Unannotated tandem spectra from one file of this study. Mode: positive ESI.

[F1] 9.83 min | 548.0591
133.089 999
292.728 999
145.124 823
116.083 689
101.096 657
202.137 636
296.196 636
235.159 609
271.698 604
300.717 599
366.941 593
420.789 593
147.103 588
330.880 566
101.058 513
295.212 513
371.283 507
291.221 502

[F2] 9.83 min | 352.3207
152.102 999
335.301 702
109.103 594
223.170 497
107.089 400
153.103 400
205.195 356
134.090 340
208.169 313
335.298 308
133.087 302
137.135 281
336.300 248
123.118 232
335.292 200
335.295 200
250.228 54

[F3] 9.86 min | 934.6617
934.665 999
934.675 561
117.093 483
117.095 325
145.088 298
101.098 272
934.655 269
934.660 259
99.081 257
145.086 187
203.131 181
934.670 154
133.091 140
101.092 137
146.089 137
176.138 115
99.082 110
187.103 110

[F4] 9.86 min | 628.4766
413.383 999
413.376 191
414.383 175
431.387 171
413.379 160
431.390 156
414.386 140
395.369 118
414.379 117
432.395 99
159.121 91
431.394 90
105.070 73
159.123 70
395.394 64
431.384 63
133.103 60
123.118 60

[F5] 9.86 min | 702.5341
702.541 999
702.536 331
702.532 255
133.087 249
133.089 242
133.091 183
177.117 132
685.514 122
128.155 101
133.085 99
685.506 94
127.150 93
134.090 91
127.157 89
700.356 85
117.093 79
133.116 68
686.520 66

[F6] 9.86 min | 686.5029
686.507 999
686.503 786
686.511 284
255.235 258
133.087 161
255.233 156
669.481 120
133.089 70
669.485 54
255.238 53
670.487 38
256.236 34
669.489 34
669.473 26
671.482 23
133.085 22
670.483 19
670.479 18

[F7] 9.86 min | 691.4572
691.464 999
691.456 233
689.500 36
672.485 30
635.360 19
672.477 18
619.389 17
689.525 15
689.516 12
257.246 9

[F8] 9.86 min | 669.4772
255.235 999
669.485 466
669.477 280
255.233 224
408.284 164
253.217 143
309.197 133
137.063 127
133.091 122
568.409 117
133.089 115
265.168 112
531.259 107
105.070 105
387.313 94
669.481 84
582.427 73
109.101 52

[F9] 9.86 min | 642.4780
642.482 999
255.235 271
625.461 88
133.087 80
625.449 55
626.461 54
256.238 48
387.310 25
626.449 20
627.462 16
256.243 12
177.117 12
387.316 11
265.168 11
137.133 10
109.101 10
343.288 10
309.191 9

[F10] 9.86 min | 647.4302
647.434 999
647.438 378
405.230 48
513.272 40
439.194 33

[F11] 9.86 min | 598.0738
133.087 999
101.098 956
145.126 735
147.105 503
101.096 468
247.193 444
103.078 408
593.385 384
131.107 373
309.683 373
205.168 349
257.195 332
145.124 313
552.692 300
314.888 297
103.073 294
279.215 291
397.269 278

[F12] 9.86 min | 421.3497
239.152 999
133.089 208
99.117 201
133.087 178
121.062 153
133.091 147
169.197 114
196.110 110
107.049 87
177.113 80
170.201 75
134.090 71
195.126 71
240.155 65

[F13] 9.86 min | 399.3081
399.310 999
399.313 697
269.141 44
179.180 23
149.061 21
343.229 18
150.066 17
167.076 13
121.068 12
270.145 6

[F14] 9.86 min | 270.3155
270.319 999
270.317 647
270.314 130
111.081 75

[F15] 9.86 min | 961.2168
961.220 999
131.107 806
961.230 781
193.052 751
133.089 745
147.105 690
193.050 609
385.093 472
103.078 426
850.808 411
961.225 406
961.205 390
145.123 370
175.139 345
247.193 345
247.190 335
961.215 335
159.143 314

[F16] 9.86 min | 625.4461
255.235 999
255.238 519
625.453 385
256.238 318
255.233 216
550.324 161
299.263 154
255.240 142
257.241 112
388.312 107
139.113 101
175.099 101
133.094 90
256.241 90
415.255 86
177.117 82
256.236 82
387.310 82

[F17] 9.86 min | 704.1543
133.089 999
101.098 525
145.126 513
101.096 501
103.078 460
101.099 438
145.124 389
133.087 343
702.222 246
145.123 246
133.085 231
103.076 216
702.478 207
117.093 203
147.105 175
177.113 163
103.075 161
101.063 158

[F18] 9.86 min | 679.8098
101.098 999
679.812 540
679.816 539
145.124 467
103.078 447
145.126 314
147.103 245
129.094 219
133.089 202
358.915 199
101.096 197
147.105 197
177.115 196
133.085 183
133.087 169
101.060 164
127.077 136
101.061 135

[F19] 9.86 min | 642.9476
133.089 999
145.124 625
101.098 461
103.075 431
147.103 345
103.078 314
191.129 314
101.096 285
191.132 211
325.215 205
642.951 192
363.764 183
313.231 181
117.093 179
133.087 179
638.187 172
103.079 171
101.063 170

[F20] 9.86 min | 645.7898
133.089 999
145.124 792
645.791 722
101.098 693
189.151 654
133.091 637
133.085 500
644.194 465
133.087 440
643.688 408
101.061 404
645.795 398
103.078 392
381.933 356
398.029 348
117.096 341
203.165 318
101.099 310

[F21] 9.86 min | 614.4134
133.087 999
133.089 866
101.098 785
103.076 537
145.124 390
145.126 376
101.096 366
145.123 349
189.151 321
191.132 306
103.078 302
103.075 289
101.061 276
610.767 275
131.109 218
352.261 208
285.719 205
352.264 203

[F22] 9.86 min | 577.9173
101.098 999
133.089 828
103.076 728
162.101 432
483.854 432
189.120 422
101.095 417
337.919 417
103.078 397
419.772 397
103.102 377
297.189 371
376.244 371
147.105 351
238.171 351
333.244 346
332.223 341
133.087 336

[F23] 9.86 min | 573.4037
101.098 999
133.087 921
101.099 563
103.079 549
131.111 549
184.123 531
316.739 531
369.245 521
233.174 514
329.892 510
323.906 503
509.698 500
486.496 492
133.089 489
294.854 468
103.076 457
177.111 450
204.153 439

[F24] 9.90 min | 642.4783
642.482 999
255.235 161
625.453 136
626.461 54
133.089 49
626.453 45
256.236 32
177.115 16
117.093 14
131.071 12
95.087 12
387.316 9
134.092 8
253.219 8
388.312 7
627.466 7
107.074 7
99.118 7

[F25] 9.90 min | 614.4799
614.487 999
614.483 400
614.479 255
133.089 171
597.465 120
597.472 117
597.461 114
597.453 101
597.457 100
178.117 76
99.118 68
598.450 52
415.255 49
598.469 48
598.461 46
597.468 45
125.132 42
133.087 42

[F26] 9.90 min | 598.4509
598.454 999
598.458 810
255.235 428
581.432 329
255.233 323
581.428 323
255.238 173
598.450 161
582.430 84
133.089 75
581.424 67
581.435 59
133.087 58
256.238 55
255.240 54
95.087 45
256.241 39
582.427 38

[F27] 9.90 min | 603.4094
603.408 999
603.412 754
603.416 256
520.118 23
257.241 12
527.329 11
587.353 9
412.208 8

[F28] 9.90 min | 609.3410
609.343 999
133.089 755
147.103 608
103.076 388
426.106 383
133.091 369
395.256 361
189.149 337
191.132 334
348.222 315
189.160 307
458.795 307
609.347 301
337.228 288
109.078 285
212.134 285
261.208 269
175.133 266

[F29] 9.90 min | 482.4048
283.179 999
283.181 596
283.176 425
133.087 406
121.066 367
311.150 309
465.382 306
107.072 241
213.074 229
482.403 223
189.129 205
133.092 202
133.100 202
149.061 199
195.102 199
466.385 192
284.185 180
261.118 177

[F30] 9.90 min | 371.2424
167.037 999
125.026 883
125.027 742
241.106 551
103.954 535
95.056 493
125.024 406
111.046 394
187.057 332
169.049 328
97.031 319
187.061 315
167.043 311
126.971 278
121.968 270
139.041 265
241.114 261
103.957 257

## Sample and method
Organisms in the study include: Penicillium atramentosum, Vibrio cholerae O1 biovar El Tor
MS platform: timsTOF fleX
Preparation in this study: LC-TIMS-MS/MS and MALDI-TIMS-qTOF imaging on a timsTOF fleX; samples at 1 mg/mL in methanol.
Study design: Raw timsTOF fleX data were converted to open formats (mzML, imzML) with the TIMSCONVERT workflow to preserve ion mobility data. Samples include extracts from Penicillium atramentosum and Vibrio cholerae, alongside a methanol solvent control.
Sample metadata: method: timsTOF fleX
Data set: TIMSCONVERT Raw Data LC-TIMS-MS/MS MALDI-TIMS-qTOF-DD MAALDI-TIMS-qTOF-IMS
Keywords: timsconvert, penicillium, vibrio cholerae
